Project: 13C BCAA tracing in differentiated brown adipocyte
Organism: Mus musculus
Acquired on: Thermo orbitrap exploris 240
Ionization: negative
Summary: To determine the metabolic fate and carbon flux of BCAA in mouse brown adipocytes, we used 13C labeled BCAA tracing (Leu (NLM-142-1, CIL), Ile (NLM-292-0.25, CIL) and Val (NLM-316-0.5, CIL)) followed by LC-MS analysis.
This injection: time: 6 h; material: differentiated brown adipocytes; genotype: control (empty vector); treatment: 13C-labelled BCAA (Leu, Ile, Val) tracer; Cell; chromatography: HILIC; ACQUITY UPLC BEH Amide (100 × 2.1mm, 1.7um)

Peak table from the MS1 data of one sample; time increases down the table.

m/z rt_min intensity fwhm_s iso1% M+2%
460.992 3.39 9.8e4 19 - -
785.670 3.39 8.6e4 6 - -
286.912 3.39 8.2e4 7 - -
357.981 3.39 8.2e4 17 - -
551.994 3.39 7.9e4 3 - -
445.321 3.39 7.5e4 6 - -
329.483 3.40 2.9e5 20 - -
836.676 3.40 1.7e5 19 - -
198.018 3.40 1.4e5 23 - -
839.006 3.40 1.4e5 19 - -
199.970 3.40 1.3e5 21 - -
269.051 3.40 1.2e5 9 - -
331.480 3.40 1.2e5 21 - -
783.672 3.40 1.2e5 7 - -
299.986 3.40 9.1e4 19 - -
642.329 3.40 8.1e4 7 - -
605.662 3.40 7.8e4 6 - -
332.479 3.40 7.3e4 19 - -
677.000 3.40 7.3e4 14 - -
202.083 3.41 5.0e5 7 - -
123.949 3.41 3.5e5 20 - -
125.946 3.41 3.3e5 21 - -
333.092 3.41 2.7e5 4 - -
106.923 3.41 2.2e5 21 - -
499.656 3.41 2.1e5 19 - -
356.983 3.41 1.7e5 16 - -
355.984 3.41 1.6e5 19 - -
500.988 3.41 1.1e5 18 - -
515.993 3.41 1.1e5 11 44 -
91.967 3.41 9.5e4 21 - -
89.970 3.43 6.2e5 21 - -
225.098 3.43 5.6e5 10 - -
144.970 3.43 5.2e5 21 - -
328.485 3.43 2.3e5 19 - -
330.482 3.43 2.0e5 19 - -
462.989 3.43 1.6e5 20 - -
171.832 3.43 1.1e5 12 - -
251.040 3.43 1.0e5 7 - -
463.988 3.43 8.3e4 20 - -
407.989 3.43 7.4e4 21 - -
